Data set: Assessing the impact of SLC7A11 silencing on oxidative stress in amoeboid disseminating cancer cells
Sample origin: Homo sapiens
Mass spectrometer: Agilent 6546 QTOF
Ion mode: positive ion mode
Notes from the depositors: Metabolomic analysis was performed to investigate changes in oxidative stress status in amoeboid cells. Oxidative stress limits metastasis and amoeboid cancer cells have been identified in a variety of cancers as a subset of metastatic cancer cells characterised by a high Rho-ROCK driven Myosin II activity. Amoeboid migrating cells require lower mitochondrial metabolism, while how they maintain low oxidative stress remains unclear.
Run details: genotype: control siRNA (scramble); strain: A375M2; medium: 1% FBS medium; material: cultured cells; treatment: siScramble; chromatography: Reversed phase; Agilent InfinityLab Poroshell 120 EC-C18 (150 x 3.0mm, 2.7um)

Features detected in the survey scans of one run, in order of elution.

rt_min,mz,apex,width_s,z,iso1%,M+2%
11.48,572.861,3.7e3,13,-,-,-
11.48,890.663,3.4e3,13,-,-,-
11.48,664.718,3.2e3,11,-,-,-
11.48,1024.667,2.8e3,9,-,-,-
11.48,228.923,2.6e3,9,-,-,-
11.49,802.737,4.5e3,28,-,-,-
11.51,230.889,3.0e3,20,-,-,-
11.53,654.767,5.1e3,119,-,-,-
11.53,233.890,4.4e3,18,-,-,-
11.53,970.695,3.5e3,11,-,-,-
11.54,146.972,3.6e3,14,-,-,-
11.54,978.693,3.4e3,11,-,-,-
11.54,1038.620,3.3e3,9,-,-,-
11.54,1022.657,3.1e3,8,-,-,-
11.56,418.869,4.4e3,17,-,-,-
11.56,670.739,4.0e3,19,-,-,-
11.56,802.725,3.6e3,8,-,-,-
11.56,770.800,2.8e3,14,-,-,-
11.58,396.885,6.4e3,15,-,-,-
11.58,396.896,6.2e3,114,-,-,-
11.58,478.807,4.2e3,44,-,-,-
11.58,349.182,3.1e3,9,-,-,-
11.58,220.944,3.1e3,11,-,-,-
11.58,273.954,3.0e3,16,-,-,-
11.58,1066.616,2.9e3,14,-,-,-
11.59,414.842,4.3e3,13,-,-,-
11.59,216.921,4.1e3,18,-,-,-
11.59,182.927,3.2e3,11,-,-,-
11.61,266.927,3.7e3,10,-,-,-
11.61,305.155,3.4e3,15,-,-,-
11.63,198.962,3.9e3,20,-,-,-
11.63,217.103,3.5e3,13,-,-,-
11.64,594.836,3.8e3,28,-,-,-
11.66,121.050,4.5e3,33,-,-,-
11.66,300.337,3.0e3,5,-,-,-
11.68,786.767,4.7e3,32,-,-,-
11.69,224.905,4.1e3,16,-,-,-
11.69,181.930,3.5e3,15,-,-,-
11.69,1022.649,3.2e3,10,-,-,-
11.71,616.819,3.7e3,15,-,-,-
11.71,202.180,3.6e3,21,-,-,-
11.71,124.086,3.1e3,18,-,-,-
11.73,1044.625,3.6e3,12,-,-,-
11.73,642.739,3.4e3,15,-,-,-
11.73,912.645,2.9e3,13,-,-,-
11.74,251.124,5.0e3,8,-,-,-
11.76,846.691,5.7e3,13,-,-,-
11.76,462.842,3.6e3,12,-,-,-
11.76,1028.671,2.7e3,7,-,-,-
11.78,868.666,3.7e3,5,-,-,-
11.79,261.130,4.7e3,36,-,-,-
11.79,840.681,2.9e3,8,-,-,-
11.81,874.698,3.4e3,26,-,-,-
11.89,1088.595,4.5e3,9,-,-,-
11.89,1066.538,4.1e3,8,-,-,-
11.91,1050.553,6.7e3,5,1,87,-
11.91,1292.608,6.6e3,7,-,-,-
11.91,1051.934,6.5e3,7,-,-,-
11.91,1200.135,6.5e3,8,2,81,-
11.91,1123.069,6.2e3,5,-,-,-
11.91,1200.064,5.5e3,9,2,117,-
11.91,1294.066,5.0e3,7,-,-,-
11.91,1121.871,5.0e3,12,-,-,-
11.91,990.001,4.6e3,5,-,-,-
11.91,1123.448,4.3e3,6,-,-,-
11.93,1201.999,6.7e3,5,-,-,-
11.93,1051.620,6.5e3,5,-,-,-
11.93,1203.485,6.4e3,6,-,-,-
11.93,1200.195,6.1e3,13,-,-,-
11.93,1123.108,6.0e3,7,-,-,-
11.93,1123.529,5.5e3,7,-,-,-
11.93,1295.829,5.4e3,5,-,-,-
11.93,1120.059,5.3e3,8,3,124,-
11.93,1050.417,4.9e3,5,-,-,-
11.94,1121.995,6.7e3,6,1,83,-
11.94,1120.590,6.6e3,9,1,75,-
11.94,1203.342,6.5e3,9,-,-,-
11.94,1120.199,6.4e3,8,3,139,-
11.94,1200.284,5.9e3,12,-,-,-
11.94,1123.393,5.7e3,6,-,-,-
11.94,1203.420,5.7e3,6,-,-,-
11.94,1203.497,5.5e3,10,1,81,-
11.94,1123.589,5.2e3,8,-,-,-
11.94,1120.666,5.0e3,6,1,109,-
11.94,1294.228,4.8e3,6,-,-,-
11.94,1293.990,4.6e3,11,-,-,-
11.96,1120.330,6.6e3,8,-,-,-
11.96,1202.056,5.7e3,8,-,-,-
11.96,1202.212,5.2e3,6,-,-,-
11.96,396.886,4.8e3,6,-,-,-
11.96,1200.509,4.3e3,9,-,-,-
11.98,868.679,4.6e3,5,-,-,-
11.99,1050.681,5.1e3,13,-,-,-
12.01,654.766,5.2e3,19,-,-,-
12.01,1294.378,4.6e3,8,-,-,-
12.03,830.724,3.7e3,12,-,-,-
12.08,1044.639,3.6e3,11,-,-,-
12.11,414.841,3.3e3,11,-,-,-
12.14,257.134,5.4e3,10,-,-,-
12.21,374.907,4.9e3,11,-,-,-
12.21,236.908,4.1e3,10,-,-,-
12.28,802.735,3.7e3,13,-,-,-
12.29,477.264,6.6e3,5,-,-,-
12.29,110.008,4.5e3,10,-,-,-
12.29,874.685,3.5e3,5,-,-,-
12.31,984.709,3.7e3,18,-,-,-
12.31,302.890,3.6e3,14,-,-,-
12.31,1038.624,3.2e3,8,-,-,-
12.33,126.054,4.8e3,10,-,-,-
12.33,201.101,4.3e3,102,-,-,-
12.33,824.714,2.8e3,7,-,-,-
12.34,830.731,4.1e3,7,-,-,-
12.34,676.751,3.8e3,6,-,-,-
12.34,1006.684,3.0e3,5,-,-,-
12.36,786.763,3.4e3,31,-,-,-
12.38,521.289,6.0e3,5,-,-,-
12.38,670.732,4.5e3,138,-,-,-
12.38,896.674,3.8e3,11,-,-,-
12.38,868.674,3.3e3,29,-,-,-
12.38,305.154,3.2e3,12,-,-,-
12.38,616.817,2.8e3,11,-,-,-
12.39,293.134,4.4e3,18,-,-,-
12.41,604.793,4.4e3,10,-,-,-
12.41,200.928,4.3e3,9,-,-,-
12.41,846.691,3.4e3,20,-,-,-
12.41,255.943,3.4e3,11,-,-,-
12.43,594.838,3.9e3,40,-,-,-
12.43,764.782,3.4e3,35,-,-,-
12.44,565.316,6.0e3,5,-,-,-
12.44,329.190,4.4e3,9,-,-,-
12.44,416.834,3.0e3,7,-,-,-
12.44,419.085,3.0e3,11,-,-,-
12.51,353.191,4.4e3,5,-,-,-
12.51,808.749,3.9e3,17,-,-,-
12.53,802.732,3.6e3,7,-,-,-
12.58,1277.913,5.2e3,12,-,-,-
12.58,676.749,4.6e3,37,-,-,-
12.58,824.708,3.5e3,9,-,-,-
12.58,126.054,3.4e3,5,-,-,-
12.59,202.178,3.8e3,13,-,-,-
12.59,418.881,3.5e3,6,-,-,-
12.61,393.207,3.3e3,13,-,-,-
12.63,1155.822,4.2e3,20,-,-,-
12.63,1155.702,4.1e3,4,-,-,-
12.63,1110.590,3.0e3,9,-,-,-
12.64,1135.701,6.2e3,22,3,136,-
12.64,626.767,5.7e3,110,-,-,-
12.64,1138.272,5.0e3,9,-,-,-
12.64,1024.628,4.4e3,25,-,-,-
12.64,1300.290,4.1e3,6,-,-,-
12.64,1024.643,4.1e3,5,-,-,-
12.64,302.890,3.3e3,12,-,-,-
12.66,1022.635,6.4e3,29,-,-,-
12.66,1277.786,6.2e3,36,-,-,-
12.66,1022.833,6.0e3,16,-,-,-
12.66,236.908,5.3e3,19,-,-,-
12.66,1022.239,5.3e3,21,-,-,-
12.66,1138.479,5.2e3,12,-,-,-
12.66,929.492,5.1e3,19,-,-,-
12.66,852.707,4.2e3,20,-,-,-
12.66,1024.842,3.2e3,6,-,-,-
12.68,475.247,6.5e3,4,-,-,-
12.68,1460.478,4.2e3,20,-,-,-
12.68,1282.536,3.8e3,8,-,-,-
12.69,1136.281,6.6e3,8,-,-,-
12.69,1022.645,6.5e3,30,-,-,-
12.69,1135.810,6.5e3,16,3,123,-
12.69,1277.685,6.0e3,11,2,102,-
12.69,929.674,4.8e3,13,-,-,-
12.69,929.769,4.5e3,16,-,-,-
12.69,1024.938,4.4e3,10,-,-,-
12.69,396.884,4.4e3,8,-,-,-
12.69,1460.179,3.8e3,9,-,-,-
12.71,1277.540,6.8e3,10,2,125,-
12.71,1136.017,6.1e3,8,-,-,-
12.71,1278.061,6.1e3,18,-,-,-
12.71,1155.690,6.0e3,6,-,-,-
12.71,1138.698,5.2e3,12,-,-,-
12.71,1022.933,5.1e3,12,-,-,-
12.71,1155.476,4.6e3,28,-,-,-
12.71,1155.591,4.2e3,14,-,-,-
12.71,1140.581,3.9e3,12,-,-,-
12.71,929.952,3.8e3,7,-,-,-
12.71,1280.666,3.2e3,21,-,-,-
12.71,1043.922,3.2e3,10,-,-,-
12.73,1135.942,6.6e3,52,3,130,-
12.73,1277.804,6.4e3,26,2,88,-
12.73,1022.545,6.2e3,18,-,-,-
12.73,1022.739,6.0e3,29,-,-,-
12.73,1136.378,5.9e3,29,-,-,-
12.73,1300.037,5.0e3,25,-,-,-
12.73,1190.557,4.5e3,4,-,-,-
12.74,929.578,5.4e3,15,-,-,-
12.74,1135.709,5.3e3,33,-,-,-
12.74,1138.595,4.4e3,23,-,-,-
12.74,1138.492,4.3e3,9,-,-,-
12.74,398.871,4.3e3,11,-,-,-
12.74,1025.033,4.2e3,8,-,-,-
12.74,1186.561,4.2e3,4,-,-,-
12.74,1040.136,3.9e3,21,-,-,-
